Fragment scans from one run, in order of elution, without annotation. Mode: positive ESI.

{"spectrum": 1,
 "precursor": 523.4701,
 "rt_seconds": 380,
 "peaks": {"67.0201": 32, "69.0362": 71, "71.0519": 84, "81.0395": 138, "83.0544": 78, "84.0572": 25, "85.0695": 153, "95.0554": 376, "96.0598": 50, "97.0731": 120, "109.0742": 252, "111.0902": 82, "123.0144": 40, "123.0905": 164, "124.0934": 39, "125.1064": 44, "137.1068": 193, "138.1108": 48, "151.1252": 79, "207.1929": 115, "225.2035": 49, "521.4376": 25, "523.4691": 999}}

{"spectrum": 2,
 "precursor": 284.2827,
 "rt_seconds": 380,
 "peaks": {"88.0447": 129, "97.0698": 20, "102.0621": 41, "116.0810": 42, "158.1377": 27, "186.1638": 18, "284.2823": 999}}

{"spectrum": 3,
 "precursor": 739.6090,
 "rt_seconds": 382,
 "peaks": {"194.9845": 20, "198.9546": 218, "216.9684": 24, "381.2910": 999, "382.2939": 274, "383.2948": 30, "385.2310": 34, "423.1800": 50, "475.2379": 25, "497.2217": 50, "565.5143": 24, "644.0097": 42, "736.4521": 54, "737.4354": 27}}

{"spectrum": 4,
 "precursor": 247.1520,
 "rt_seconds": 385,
 "peaks": {"70.0302": 46, "83.0297": 37, "98.0295": 80, "107.0324": 54, "120.0536": 116, "124.0609": 999, "125.0649": 98, "148.0631": 294, "154.0512": 113, "165.0937": 95, "172.0893": 35, "206.1193": 40}}

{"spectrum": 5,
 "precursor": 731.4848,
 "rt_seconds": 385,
 "peaks": {"123.0922": 24, "176.9715": 55, "194.9842": 999, "195.9872": 33, "299.2477": 70, "300.2486": 26, "311.2511": 44, "401.1991": 35, "413.2001": 34, "419.2104": 207, "420.2122": 40, "431.2116": 221, "432.2133": 53, "537.4876": 145, "538.4882": 68, "559.4683": 34, "644.0117": 34, "711.4509": 22, "729.4689": 225, "731.4829": 171}}

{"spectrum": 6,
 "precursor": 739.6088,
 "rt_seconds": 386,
 "peaks": {"194.9839": 40, "198.9556": 999, "216.9670": 111, "257.0018": 24, "287.1813": 79, "299.2457": 46, "381.2904": 208, "382.2938": 51, "385.2243": 26, "423.1842": 199, "424.1882": 40, "431.2079": 24, "475.2395": 179, "497.2277": 111, "523.4659": 41, "551.5001": 29, "565.4751": 25, "565.5259": 87, "566.5189": 42, "644.0051": 114, "721.4438": 24, "737.3798": 23, "737.4337": 80}}

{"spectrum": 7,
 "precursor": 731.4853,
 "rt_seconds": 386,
 "peaks": {"81.0378": 22, "176.9734": 38, "194.9841": 999, "195.9868": 47, "299.2461": 78, "311.2474": 47, "401.2004": 24, "413.2001": 46, "419.2097": 167, "420.2153": 48, "431.2123": 184, "432.2162": 43, "537.4871": 170, "538.4858": 76, "539.4897": 27, "559.4661": 37, "729.4711": 204, "731.4843": 132}}

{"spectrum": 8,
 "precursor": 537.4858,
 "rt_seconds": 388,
 "peaks": {"71.0519": 76, "83.0547": 61, "95.0546": 64, "97.0728": 86, "109.0741": 112, "110.0774": 48, "111.0899": 71, "123.0908": 205, "137.1094": 87, "256.2496": 244, "257.2537": 57, "283.2491": 163, "284.2804": 131, "284.9985": 58, "311.2834": 127, "312.2885": 43, "483.2729": 44, "537.4861": 999}}

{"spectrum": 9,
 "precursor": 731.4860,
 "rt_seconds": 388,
 "peaks": {"176.9710": 24, "194.9842": 999, "195.9887": 36, "299.2475": 63, "311.2445": 46, "401.2004": 23, "413.2007": 31, "419.2101": 109, "420.2124": 28, "431.2121": 138, "432.2177": 29, "537.4862": 181, "538.4907": 54, "539.4907": 27, "559.4689": 36, "560.4732": 20, "644.0198": 24, "729.4720": 113, "731.4845": 133}}

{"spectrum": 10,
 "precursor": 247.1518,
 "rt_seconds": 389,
 "peaks": {"107.0320": 66, "120.0550": 158, "124.0607": 999, "125.0619": 113, "148.0652": 117, "154.0511": 70, "165.0907": 69, "245.1099": 34}}

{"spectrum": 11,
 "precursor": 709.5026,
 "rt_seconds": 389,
 "peaks": {"81.0388": 42, "83.0535": 28, "95.0567": 50, "97.0731": 45, "109.0732": 51, "115.0595": 62, "121.0757": 28, "123.0897": 38, "125.1076": 28, "137.1089": 44, "151.1254": 51, "154.9888": 26, "219.1923": 29, "237.2054": 34, "299.2466": 620, "300.2515": 133, "311.2473": 376, "312.2513": 53, "313.2638": 33, "407.3580": 27, "523.4683": 158, "524.4771": 38, "535.4730": 31, "537.4852": 999, "538.4893": 468, "539.4901": 99, "671.4639": 40, "707.6331": 38}}

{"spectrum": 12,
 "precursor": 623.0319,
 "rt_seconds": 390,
 "peaks": {"331.9441": 110, "351.9513": 76, "393.9645": 189, "395.9596": 43, "413.9696": 121, "415.9658": 119, "455.9826": 175, "457.9774": 63, "475.9902": 194, "477.9850": 363, "540.0037": 946, "541.0074": 82, "558.0137": 287, "623.0316": 999}}

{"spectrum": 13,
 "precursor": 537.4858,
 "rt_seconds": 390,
 "peaks": {"81.0399": 101, "83.0550": 86, "85.0705": 64, "95.0547": 268, "97.0721": 65, "109.0743": 160, "111.0910": 85, "123.0937": 136, "137.1074": 79, "151.1253": 64, "165.1377": 51, "195.0641": 102, "207.1952": 92, "256.2546": 100, "282.2672": 64, "283.2524": 175, "284.2813": 153, "311.2841": 289, "535.2822": 101, "537.4879": 999}}

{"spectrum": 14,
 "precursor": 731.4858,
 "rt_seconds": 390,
 "peaks": {"176.9715": 33, "194.9841": 999, "195.9885": 30, "299.2465": 45, "311.2471": 27, "413.2035": 31, "419.2104": 95, "431.2125": 115, "432.2173": 27, "537.4858": 176, "538.4893": 73, "539.4950": 22, "559.4662": 48, "729.4700": 113, "731.4848": 138}}

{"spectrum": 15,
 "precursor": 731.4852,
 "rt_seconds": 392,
 "peaks": {"176.9721": 33, "194.9840": 999, "195.9885": 32, "299.2485": 43, "311.2460": 23, "401.2001": 29, "419.2082": 75, "420.2176": 24, "431.2104": 98, "537.4855": 154, "538.4883": 76, "539.4939": 23, "559.4648": 39, "729.4716": 103, "731.4852": 127}}

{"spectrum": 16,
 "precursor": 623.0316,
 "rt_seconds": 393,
 "peaks": {"269.9230": 43, "289.9321": 63, "291.9263": 49, "331.9445": 89, "333.9396": 44, "351.9514": 68, "393.9644": 211, "413.9708": 140, "415.9667": 137, "455.9839": 198, "457.9797": 63, "475.9902": 195, "477.9849": 376, "540.0036": 969, "541.0049": 87, "558.0153": 313, "623.0318": 999}}

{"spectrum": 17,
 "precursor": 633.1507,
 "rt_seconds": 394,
 "peaks": {"167.0348": 14, "168.0375": 7, "223.0476": 36, "224.0455": 16, "225.0285": 17, "226.0275": 11, "281.0398": 12, "283.0421": 7, "284.9996": 11, "285.9992": 8, "286.9941": 25, "299.0500": 34, "300.0471": 10, "301.0493": 18, "303.0082": 9, "355.0624": 31, "356.0634": 27, "357.0577": 62, "358.0610": 10, "359.0174": 8, "359.0556": 7, "360.0173": 11, "361.0159": 11, "362.0193": 7, "372.0925": 7, "373.0953": 15, "375.0827": 7, "633.1497": 999}}

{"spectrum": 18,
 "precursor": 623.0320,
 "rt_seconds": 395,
 "peaks": {"289.9323": 49, "331.9438": 91, "351.9514": 77, "353.9485": 42, "393.9639": 180, "413.9704": 118, "415.9662": 121, "455.9834": 180, "457.9767": 57, "475.9894": 170, "477.9853": 337, "478.9842": 42, "540.0032": 880, "541.0055": 67, "558.0158": 283, "623.0317": 999}}

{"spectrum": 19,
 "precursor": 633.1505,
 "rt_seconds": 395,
 "peaks": {"149.0203": 10, "168.0319": 8, "223.0466": 22, "224.0447": 16, "225.0315": 16, "226.0302": 15, "227.0234": 10, "266.9919": 9, "268.9800": 19, "284.9946": 24, "285.9969": 20, "286.9947": 32, "287.9930": 10, "299.0494": 23, "300.0516": 23, "301.0515": 24, "303.0089": 7, "355.0627": 17, "356.0587": 38, "357.0597": 77, "358.0586": 17, "359.0179": 18, "361.0100": 12, "371.0981": 8, "431.0818": 13, "630.4340": 7, "631.4686": 10, "633.1499": 999}}

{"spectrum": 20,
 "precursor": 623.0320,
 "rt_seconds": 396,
 "peaks": {"269.9223": 46, "287.9359": 47, "289.9310": 62, "291.9255": 43, "331.9439": 111, "351.9515": 85, "353.9472": 48, "373.9568": 41, "393.9640": 234, "395.9594": 41, "413.9706": 127, "415.9664": 137, "455.9835": 192, "457.9798": 57, "475.9895": 206, "477.9852": 342, "540.0050": 999, "541.0062": 91, "558.0144": 310, "623.0317": 963}}

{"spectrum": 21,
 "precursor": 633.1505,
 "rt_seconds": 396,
 "peaks": {"123.0174": 29, "197.0618": 44, "223.0486": 51, "224.0448": 38, "225.0350": 26, "227.0265": 30, "281.0375": 29, "284.9992": 36, "286.9960": 27, "299.0490": 74, "300.0475": 27, "301.0452": 73, "334.2244": 28, "355.0593": 87, "356.0654": 39, "357.0621": 90, "360.0152": 38, "361.0161": 50, "523.4590": 33, "630.4986": 29, "631.3862": 32, "631.4338": 36, "631.4764": 29, "633.1489": 999}}

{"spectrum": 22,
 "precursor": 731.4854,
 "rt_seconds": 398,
 "peaks": {"176.9722": 22, "194.9841": 999, "195.9874": 34, "299.2468": 47, "311.2461": 26, "419.2106": 55, "431.2114": 83, "537.4852": 163, "538.4888": 75, "559.4680": 33, "560.4692": 22, "729.4680": 70, "731.4846": 157}}

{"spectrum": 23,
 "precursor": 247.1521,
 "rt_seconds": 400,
 "peaks": {"83.0291": 49, "107.0329": 86, "120.0532": 182, "124.0611": 999, "125.0636": 50, "148.0640": 274, "149.0634": 49, "154.0514": 109, "165.0918": 117, "189.0999": 35}}

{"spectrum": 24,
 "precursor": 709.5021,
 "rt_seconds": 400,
 "peaks": {"95.0558": 66, "109.0736": 70, "111.0899": 26, "115.0597": 40, "123.0914": 39, "125.1077": 30, "137.1093": 39, "299.2464": 364, "300.2510": 66, "311.2473": 155, "312.2509": 46, "313.2627": 62, "425.3699": 28, "523.4700": 107, "524.4741": 22, "537.4851": 999, "538.4893": 431, "539.4930": 89, "707.6257": 23}}

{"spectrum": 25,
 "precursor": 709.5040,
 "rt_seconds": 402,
 "peaks": {"81.0377": 25, "83.0536": 23, "85.0706": 23, "95.0558": 47, "97.0722": 22, "109.0736": 55, "111.0897": 38, "115.0595": 38, "123.0908": 58, "137.1089": 28, "163.9870": 21, "299.2466": 343, "300.2506": 78, "311.2467": 132, "312.2500": 30, "313.2632": 31, "523.4686": 104, "535.4724": 24, "537.4857": 999, "538.4888": 410, "539.4929": 79, "707.1667": 21}}

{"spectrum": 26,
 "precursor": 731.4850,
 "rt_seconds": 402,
 "peaks": {"176.9721": 32, "194.9841": 999, "195.9869": 30, "299.2466": 35, "311.2476": 21, "419.2100": 56, "431.2115": 79, "537.4855": 149, "538.4883": 58, "559.4708": 38, "729.4706": 55, "731.4857": 105}}

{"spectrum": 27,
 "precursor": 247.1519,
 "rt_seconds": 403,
 "peaks": {"107.0328": 192, "120.0545": 144, "124.0611": 999, "125.0624": 53, "148.0634": 316, "149.0642": 43, "154.0510": 118, "165.0923": 158, "189.0945": 45}}

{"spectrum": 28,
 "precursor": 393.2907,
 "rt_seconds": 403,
 "peaks": {"149.0002": 999, "150.0041": 123, "177.0716": 41, "391.2005": 107, "391.2802": 219, "393.2888": 322}}

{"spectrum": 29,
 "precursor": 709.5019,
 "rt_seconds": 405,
 "peaks": {"81.0393": 28, "83.0536": 24, "95.0561": 63, "97.0716": 32, "109.0735": 62, "111.0906": 29, "115.0593": 41, "123.0916": 40, "125.1074": 28, "137.1089": 36, "151.1256": 33, "154.9876": 27, "163.9868": 32, "299.2464": 397, "300.2487": 84, "311.2480": 198, "312.2508": 31, "313.2605": 62, "523.4716": 113, "524.4688": 28, "535.4743": 33, "536.4737": 21, "537.4850": 999, "538.4884": 448, "539.4920": 75, "707.6285": 35}}

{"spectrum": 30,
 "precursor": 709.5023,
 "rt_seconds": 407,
 "peaks": {"71.0522": 23, "81.0386": 25, "85.0705": 27, "95.0556": 81, "97.0718": 29, "109.0731": 79, "111.0882": 30, "115.0596": 80, "123.0910": 49, "125.1056": 23, "137.1082": 54, "151.1238": 29, "194.9842": 29, "207.1952": 24, "299.2466": 450, "300.2495": 95, "311.2478": 167, "312.2512": 43, "313.2627": 59, "425.3661": 27, "523.4701": 123, "524.4730": 28, "535.4732": 49, "537.4851": 999, "538.4897": 395, "539.4904": 111, "707.6351": 24}}

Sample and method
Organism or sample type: Staphylococcus sp.
Mass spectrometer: impact HD
Preparation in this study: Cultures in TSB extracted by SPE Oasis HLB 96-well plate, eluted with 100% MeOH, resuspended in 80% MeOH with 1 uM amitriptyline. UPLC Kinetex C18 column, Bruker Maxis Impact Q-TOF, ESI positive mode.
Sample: extract: SPE HLB, 100% MeOH elution; material: culture extract of skin isolate; setting: human skin isolate; medium: TSB
Dataset: Human Skin Microbiome Isolates
